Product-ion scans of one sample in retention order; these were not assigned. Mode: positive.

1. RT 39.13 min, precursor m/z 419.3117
71.0686	6
85.1068	13
127.0854	46
148.9818	15
261.0899	9
275.1007	100
289.0683	10
293.1082	17
401.3399	5

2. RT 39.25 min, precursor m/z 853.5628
184.0802	8
385.3219	13
389.3058	15
469.3157	29
635.3656	4
668.5308	25
669.4496	5
699.6428	4
712.6271	14
766.4501	33
779.5339	11
793.5813	14
795.5312	8
835.5492	100

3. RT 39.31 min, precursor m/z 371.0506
194.9328	24
259.1859	18
294.9276	12
311.0359	9
328.9531	90
353.0654	28
355.0152	100

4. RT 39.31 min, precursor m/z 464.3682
124.9991	82
149.0217	47
149.1889	15
166.0843	16
172.2107	16
184.0719	100
198.2030	16
295.8617	15
295.9629	17
308.2442	19
312.9413	16
391.0474	15
407.0111	24
414.5016	15

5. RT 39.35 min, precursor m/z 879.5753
339.3840	17
495.2859	49
541.3668	100
574.5697	38
619.4891	18
694.5039	47
695.5311	24
734.6787	12
782.5615	24
792.5685	53
819.6217	23
843.4670	12
861.5063	88
862.4904	25

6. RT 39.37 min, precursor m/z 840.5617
184.0718	100
313.2709	9
385.2706	30
437.2002	19
438.2043	14
509.1988	4
510.2020	4

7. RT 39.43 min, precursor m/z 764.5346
183.9640	18
185.0863	4
401.1766	6
435.2651	4
547.5327	19
579.5695	6
623.5492	100
706.5385	10
732.7393	4
746.4165	47
747.5345	7

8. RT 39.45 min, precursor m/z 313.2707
81.0971	27
109.0559	37
123.0462	30
125.1492	11
137.1564	12
205.0071	15
221.1218	14
239.1901	95
253.2417	21
257.2107	100
263.2618	19
281.1930	94
295.1912	73
296.2581	16

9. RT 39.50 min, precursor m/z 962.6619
471.2666	13
527.3237	45
581.2170	15
583.3962	9
619.2729	12
637.2388	60
639.4436	9
675.3327	34
693.2605	100
731.4514	63
749.3136	66
787.5399	7
843.6047	7
899.6470	5

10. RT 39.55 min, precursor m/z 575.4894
135.0600	40
160.0612	29
161.1216	28
239.2330	50
240.2357	47
241.1848	33
261.1382	45
262.2183	29
317.2990	49
318.1938	100
319.2726	74
501.5279	30
519.4800	41
557.5442	28

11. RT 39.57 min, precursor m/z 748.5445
183.9743	100
185.0513	13
731.5066	25

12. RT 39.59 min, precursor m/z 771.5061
95.0852	6
120.9653	10
124.9990	5
184.0718	100
185.0752	8
313.2718	8
314.2744	7
337.2715	5
587.4525	6
588.4641	27
599.4986	5

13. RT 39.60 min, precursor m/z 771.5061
183.9856	9
361.3697	8
434.2657	5
458.2374	8
586.5899	5
597.5840	5
598.6453	10
599.5244	100
630.5792	9
673.6497	6
711.5831	6
712.5878	36
753.5674	36
754.6742	6

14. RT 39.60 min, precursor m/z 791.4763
176.9902	5
184.0719	46
195.0013	100
196.0046	9
313.2710	14
314.2744	5
337.2718	5
575.4894	9
598.4860	8
620.4683	22
791.4724	7

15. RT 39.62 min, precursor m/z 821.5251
129.0532	5
184.0718	46
293.2256	9
311.2349	18
339.2863	100
367.2579	6
385.2706	33
649.5068	6

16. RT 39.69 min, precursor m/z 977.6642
361.0172	34
599.3131	18
631.6591	20
788.8973	29
815.4944	65
816.7593	33
857.6349	21
917.5234	100
918.5300	21
919.5038	20
933.5804	20
939.7057	19
944.7979	28
959.8130	56

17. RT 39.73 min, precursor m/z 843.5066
120.9653	43
184.0719	48
185.0753	4
195.0014	14
339.2868	88
351.2145	6
361.2683	9
385.2708	56
407.2527	74
425.2622	6
441.2362	6
459.2450	67
487.2102	15
505.2284	100

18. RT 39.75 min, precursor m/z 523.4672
109.0410	7
111.1301	2
123.0929	8
137.0343	7
151.0263	2
184.1357	2
193.2143	3
211.0923	38
221.2759	3
239.1299	40
295.2857	2
505.3835	10
506.3493	3
523.4650	100

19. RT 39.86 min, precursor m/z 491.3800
297.2269	13
351.2746	9
403.1750	9
407.3001	9
417.3618	9
428.3730	48
431.2794	9
433.3204	15
445.3316	12
446.4391	19
455.3498	9
473.4388	100
474.3288	18
491.3753	29

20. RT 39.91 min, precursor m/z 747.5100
184.0166	100
313.2550	43
337.2498	91
364.2838	66
365.2376	52
384.2159	28
496.3507	25
562.4846	28
575.5195	19
606.5389	57
649.6129	66
711.5765	44
729.5149	86
730.5402	21

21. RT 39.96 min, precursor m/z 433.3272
85.0464	49
99.0514	24
127.0467	80
140.9915	88
148.9354	8
274.1828	6
275.0652	100
288.1847	5
289.0986	80
293.1116	46
307.1033	38
320.8774	10
322.9003	9
415.3378	5

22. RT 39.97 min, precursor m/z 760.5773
183.9550	100
184.8043	5
313.2085	5
449.2235	17
450.2272	15
496.3403	5
503.2599	4
504.2645	7
575.4954	5
624.5576	10
742.5023	7

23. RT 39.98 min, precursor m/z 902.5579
287.1675	20
563.5098	13
564.3743	13
603.5177	19
717.6117	45
740.6041	15
815.4293	100
817.4324	33
839.4692	42
842.6287	53
843.5669	23
844.5419	36
884.6085	54
885.8420	14

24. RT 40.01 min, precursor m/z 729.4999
146.9809	16
155.0092	15
184.0718	100
185.0756	13
195.0014	22
337.2719	28
524.4624	7

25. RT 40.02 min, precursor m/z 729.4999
184.1135	7
313.1760	8
337.2214	100
393.1615	8
557.4619	6
670.4709	20
711.5131	67

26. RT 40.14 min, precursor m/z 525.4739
109.0910	7
123.1004	10
124.0795	8
137.0434	9
184.0349	16
211.1042	35
212.1081	51
213.1067	14
222.2490	7
239.1696	29
240.1390	47
241.2181	20
469.0672	9
507.3224	100

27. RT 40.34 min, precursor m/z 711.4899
155.0504	30
211.0344	20
245.2538	25
263.2385	34
301.2450	50
319.2581	32
375.2399	62
393.2880	46
449.2586	56
455.2952	28
473.2876	13
501.5784	15
557.5991	15
575.5111	100

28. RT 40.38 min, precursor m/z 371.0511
129.0410	7
146.9844	5
194.9923	31
241.1259	8
259.1078	20
294.9841	14
311.0511	13
328.9817	100
353.0302	29
355.0179	20

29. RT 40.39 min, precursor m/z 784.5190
183.9663	77
455.2426	11
599.4896	100
643.5190	31
766.5212	10

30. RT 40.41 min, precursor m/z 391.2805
71.0783	9
113.0837	37
148.9567	100
166.9766	25
261.0011	25
279.0837	90
346.1531	5
373.3253	11
374.3404	20

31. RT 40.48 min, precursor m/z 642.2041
223.0010	14
354.9743	47
371.0232	53
445.0138	34
577.0758	7
593.0707	100
597.3306	24
607.1435	19
624.5453	7

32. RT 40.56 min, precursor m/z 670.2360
207.0494	6
223.0030	16
355.0094	100
371.0661	80
429.1740	5
445.0678	38
464.2511	4
577.1490	11
593.1356	85
607.2010	22
652.5648	7

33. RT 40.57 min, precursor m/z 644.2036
223.0555	7
355.0009	16
357.0993	22
371.0721	14
372.1361	7
373.0975	24
404.3788	8
445.1618	6
447.0631	20
579.1698	5
593.4615	5
595.0613	100
609.1133	16
626.4709	5

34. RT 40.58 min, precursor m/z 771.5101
184.0719	100
185.0752	11
433.2292	10
434.2326	15
435.2348	11

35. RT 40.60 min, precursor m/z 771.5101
184.0742	43
361.2601	34
433.2417	34
434.2521	41
435.2635	54
523.5599	15
524.5212	68
599.5577	40
630.3917	14
697.5261	19
712.5159	24
713.3969	10
753.5262	100
754.5385	10

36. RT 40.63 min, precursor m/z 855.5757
184.0442	20
469.3115	13
495.3289	27
517.4479	49
525.9843	8
549.5220	14
550.4965	22
595.4872	33
670.5696	44
768.6882	8
795.4480	19
825.5775	9
837.5217	100
838.3716	12

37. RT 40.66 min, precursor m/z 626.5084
169.0393	19
199.1569	25
240.2602	25
295.1741	22
313.2851	38
314.2935	69
315.2454	100
316.2481	42
340.3136	26
369.2495	34
552.2628	24
563.4473	25
608.5185	49
609.4882	41

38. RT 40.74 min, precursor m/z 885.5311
313.2393	7
314.3462	6
367.2523	8
368.2565	8
623.5048	22
624.5356	35
625.5511	100
700.5511	27

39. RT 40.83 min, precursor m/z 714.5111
184.0108	100
264.2703	10
320.3497	6
325.2182	5
351.2161	16
395.3411	5
450.3302	6
633.6135	5
655.5505	27
658.3539	8
670.3053	7
679.5345	5
696.6987	13
697.6520	8

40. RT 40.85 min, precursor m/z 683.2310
283.2169	15
325.2452	20
384.0082	13
429.1301	100
455.4697	13
585.5815	18
602.6198	22
623.4790	17
624.5107	30
625.5283	53
638.3832	22
648.3143	12
664.5951	17
665.4791	58

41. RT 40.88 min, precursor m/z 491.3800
308.2113	8
341.7835	5
379.2508	6
403.0282	9
417.3632	5
428.2711	17
431.3999	14
433.2787	6
445.5291	14
446.2826	100
447.2713	6
473.2981	28
474.0610	16
482.9283	7

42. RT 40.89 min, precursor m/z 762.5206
183.9805	100
184.9488	9
186.0438	6
352.1423	7
426.2679	4
577.5912	9
621.4924	24
744.5771	59
745.4802	5

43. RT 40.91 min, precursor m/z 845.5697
100.1108	4
120.9652	20
184.0717	100
185.0751	7
219.1721	23
337.2716	4
339.2873	19
387.2869	14
409.2660	10
457.2303	4
459.2460	9
507.2416	12
509.2619	5

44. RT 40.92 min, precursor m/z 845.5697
183.9238	12
216.9844	15
219.0719	39
346.1898	22
409.2841	12
457.1708	23
459.2713	55
507.2100	100
509.2861	21
564.2609	94
576.1835	10
632.2161	62
660.6609	27
827.5223	32

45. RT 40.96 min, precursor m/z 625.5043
159.0196	15
169.0573	17
172.1167	15
195.1193	16
239.1671	16
240.1845	26
294.2177	16
313.2087	82
314.2386	100
315.2115	66
368.2340	23
369.1466	28
607.4651	17
625.5037	55

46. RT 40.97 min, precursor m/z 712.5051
154.9310	10
303.2087	8
320.2224	7
375.2677	8
376.2004	11
377.2062	8
394.3395	8
450.3277	20
451.3478	13
456.3093	7
457.2272	9
577.5118	39
654.4390	100
695.5906	12

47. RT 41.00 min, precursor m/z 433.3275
85.0730	27
127.0826	50
141.0702	59
148.9519	8
275.0147	93
289.0739	100
293.1001	17
307.1481	17
320.8911	5
388.3463	8

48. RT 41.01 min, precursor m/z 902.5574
572.2650	34
601.3373	48
603.2358	40
623.5348	75
642.4862	40
643.5554	43
717.7570	34
815.5599	45
817.5591	100
818.3286	30
842.6377	65
843.8083	40
884.6996	32
885.7625	39

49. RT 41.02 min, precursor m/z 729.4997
146.9805	8
155.0084	16
184.0714	100
184.2282	5
185.0749	17
189.2202	6
235.2103	5
294.3400	6
299.9953	5
337.2701	30
408.0729	7
627.5350	6
708.4398	6
713.8007	6

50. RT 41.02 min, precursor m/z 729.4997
184.0393	12
337.2209	100
393.2094	8
670.4144	8
711.5396	59

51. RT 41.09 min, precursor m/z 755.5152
95.0848	5
155.0094	25
184.0717	100
185.0752	12
195.0008	9
337.2714	19
339.2873	7
527.4747	12
601.5104	4

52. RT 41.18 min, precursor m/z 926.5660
286.9232	100
623.5735	10
663.4449	19
666.5377	7
671.2483	12
741.6678	9
765.4872	15
839.3708	14
841.6528	12
866.4164	8
867.5602	10
890.5857	10
908.6334	20
909.7017	22

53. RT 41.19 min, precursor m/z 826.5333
183.9877	100
641.6385	5
685.5345	13
766.6588	5
767.6390	5
808.5345	16

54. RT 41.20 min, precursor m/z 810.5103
184.0719	100
387.2866	9
625.5081	19
669.5400	15

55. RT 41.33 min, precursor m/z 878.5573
286.9727	24
577.6063	27
579.6745	28
599.3755	21
618.3967	24
621.4652	21
693.6051	81
791.4934	100
792.5375	24
818.5834	31
819.7590	33
820.5479	62
860.6663	76
861.5973	29

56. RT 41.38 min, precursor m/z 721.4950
184.0351	100
185.0497	17
314.2710	7
468.3682	9
469.3161	8
549.5925	13
550.5381	6
580.5197	13
623.5315	18
633.6747	6
658.5232	16
662.6794	8
663.4943	6
703.6616	42

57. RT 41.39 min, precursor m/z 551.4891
135.0351	4
136.0741	5
137.0127	4
219.1508	5
220.1757	4
237.1124	21
238.1470	30
239.1411	22
240.1457	16
241.1927	6
294.2448	5
477.4730	7
533.4311	6
551.4811	100

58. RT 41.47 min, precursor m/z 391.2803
113.0486	36
148.9439	97
166.9226	20
260.9925	27
279.0527	100
373.1763	6

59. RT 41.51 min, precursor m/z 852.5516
183.9616	40
549.4653	18
592.6711	9
596.2935	20
667.5237	40
747.4537	9
760.5604	11
765.5006	100
766.5201	16
776.7965	7
793.6305	14
820.4435	10
834.5963	81
835.6134	12

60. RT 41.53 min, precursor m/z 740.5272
183.9642	20
523.4457	100
599.4874	24
659.5231	4
682.5392	4
695.4332	5
722.4722	17
723.5781	6

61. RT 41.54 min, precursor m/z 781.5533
184.0531	100
185.1300	14
231.0831	17
543.2506	19
545.4988	15
550.4924	44
551.5817	16
609.5625	27
624.5104	31
640.5461	30
651.5282	26
707.5009	25
721.5123	14
763.5430	75

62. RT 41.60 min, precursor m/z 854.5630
184.0171	32
385.1895	8
623.5703	19
624.4745	15
637.6062	10
669.4884	100
713.6071	10
756.4464	12
767.5321	36
782.6372	8
791.6056	7
818.5643	8
822.7239	7
836.6581	51

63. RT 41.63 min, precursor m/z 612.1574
201.1445	6
267.0193	6
281.0639	21
297.0966	17
299.0058	19
313.1926	100
314.2596	24
327.3135	7
355.1159	38
356.0843	20
357.0086	42
549.4536	5
567.3699	5
594.8594	63

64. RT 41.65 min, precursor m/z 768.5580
549.5323	18
550.5397	32
551.4836	100
597.4642	10

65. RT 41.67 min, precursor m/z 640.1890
197.1795	7
281.0243	100
297.0415	92
299.0429	28
311.3787	9
313.3177	12
355.0711	79
373.0256	34
577.5413	10
594.2195	18
595.1048	73
621.6719	32
622.5061	21
623.5495	12

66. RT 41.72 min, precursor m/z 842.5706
183.9931	5
623.5354	11
624.5233	28
625.5107	100
797.4613	5

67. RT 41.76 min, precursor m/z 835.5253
184.0305	16
549.4794	11
565.5928	6
576.5830	6
623.6269	10
650.7354	6
651.6035	100
818.6844	22

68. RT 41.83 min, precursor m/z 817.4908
176.9910	4
184.0720	35
185.0757	4
195.0015	100
623.4998	14
645.4811	34

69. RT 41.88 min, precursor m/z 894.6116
100.1115	100
184.0719	12
623.4993	20

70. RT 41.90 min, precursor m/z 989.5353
361.3039	6
623.6329	100
624.6030	7
727.3367	8
733.3694	5
787.2968	10
803.6289	5
817.5455	22
835.4691	7
858.9529	8
944.9967	6
945.7782	12
953.4717	8
971.7316	60

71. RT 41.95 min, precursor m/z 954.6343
331.0718	14
623.5370	26
624.4056	9
649.6146	27
795.5597	5
936.6951	100

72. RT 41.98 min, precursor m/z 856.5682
183.9675	11
621.4337	11
623.5221	15
625.5776	6
639.4978	50
671.4818	100
769.3889	5
793.6002	14
811.5245	7
824.5396	4
838.5919	15

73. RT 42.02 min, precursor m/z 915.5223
194.9556	100
549.5093	16
611.2224	8
743.5105	13
855.5907	11
883.7275	5
897.7123	6

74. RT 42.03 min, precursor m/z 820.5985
100.1115	100
184.0719	20
549.4832	14

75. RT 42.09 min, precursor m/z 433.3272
99.1294	16
127.0695	64
141.0435	57
149.0829	14
208.9774	4
210.8395	6
275.0721	100
289.1250	91
293.1846	14
307.2081	20
319.0063	4
320.8686	39
322.8848	19
415.1771	5

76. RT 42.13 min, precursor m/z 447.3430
98.9838	5
109.1007	5
136.9990	30
149.0223	72
155.0094	51
167.0320	4
193.0246	13
211.0344	13
237.2187	4
311.2568	22
429.3890	100

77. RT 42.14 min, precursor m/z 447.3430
83.0871	5
85.0683	19
99.0530	11
141.0551	54
148.9501	9
167.0114	9
289.0739	58
307.1229	100
311.2372	36
429.3501	57
431.1425	12

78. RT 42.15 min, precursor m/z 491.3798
124.9989	100
178.9119	5
184.0478	6
184.0718	90
252.8670	5
342.3249	5
461.3398	5

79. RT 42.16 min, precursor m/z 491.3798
183.9794	7
375.4184	5
431.3410	6
435.3083	5
446.2857	100
455.2904	5
473.3659	27
474.3437	9

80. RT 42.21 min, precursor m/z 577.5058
177.1633	16
239.2488	61
241.2899	29
246.2199	22
247.2411	20
263.2110	64
264.2145	100
265.1846	76
319.2918	42
320.1998	89
321.2460	86
503.5760	35
521.4937	44
559.5543	41

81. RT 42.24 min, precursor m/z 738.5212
155.0730	49
172.0947	30
184.0567	100
283.2292	21
301.3062	22
395.2202	29
449.3927	24
456.3333	27
476.3357	30
530.4723	22
549.8700	40
566.5015	28
683.3345	22
684.4591	28

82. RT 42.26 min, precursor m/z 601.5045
203.1745	4
204.1561	5
270.1425	7
271.1564	5
313.2077	51
314.2126	100
315.2173	62
583.4202	4
601.5062	5

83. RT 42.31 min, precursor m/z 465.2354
155.0751	5
283.1975	7
293.1547	22
311.1701	100
312.3111	7
419.4355	15
420.2832	70
429.3634	5
446.2811	9
447.3314	52
448.1307	18

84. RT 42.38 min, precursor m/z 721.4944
184.0168	100
185.0005	27
402.3116	6
420.3866	6
465.2434	18
469.3623	11
496.3323	7
549.4448	22
550.8253	6
595.5764	12
623.6628	21
647.2971	13
648.5785	12
703.6978	56

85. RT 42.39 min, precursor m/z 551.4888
123.1498	16
135.0949	28
136.0718	19
137.0335	17
219.2612	25
220.1714	30
221.2158	21
237.2033	78
238.1675	100
239.1622	94
240.2141	50
241.2920	24
314.2386	33
315.2955	19

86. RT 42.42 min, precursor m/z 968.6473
221.1591	7
444.2679	7
552.2583	12
583.3223	8
601.5897	20
623.5828	9
665.2020	7
780.4707	8
810.8140	8
840.7924	7
863.4664	6
904.7609	7
950.6406	100
951.7625	12

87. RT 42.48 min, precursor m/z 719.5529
184.0719	100
185.0755	24
186.0761	10

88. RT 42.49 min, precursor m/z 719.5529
184.0065	100
185.0123	28
185.9911	13
548.4696	12
701.5297	26

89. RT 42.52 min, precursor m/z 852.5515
184.0273	17
592.5409	6
599.5237	7
623.5321	44
624.5168	14
667.6553	18
680.4965	13
698.6451	9
765.5764	9
794.6194	38
834.6262	100

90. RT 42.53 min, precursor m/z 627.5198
145.0413	5
161.1064	5
201.1709	6
203.1024	5
269.1676	7
271.2047	5
314.1826	10
315.2531	6
339.2632	51
340.2504	100
341.2509	78
370.3336	6
609.4131	7
627.5107	14

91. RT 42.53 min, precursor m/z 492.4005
106.0834	6
114.9776	6
124.9991	100
125.1351	5
149.0223	20
184.0724	60
185.0763	9
187.7896	6
196.8254	6
229.0550	7
268.2246	5

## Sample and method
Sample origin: Mus musculus
Method: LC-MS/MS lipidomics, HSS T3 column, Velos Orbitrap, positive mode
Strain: C57BL/6J
Material: lung
Dataset: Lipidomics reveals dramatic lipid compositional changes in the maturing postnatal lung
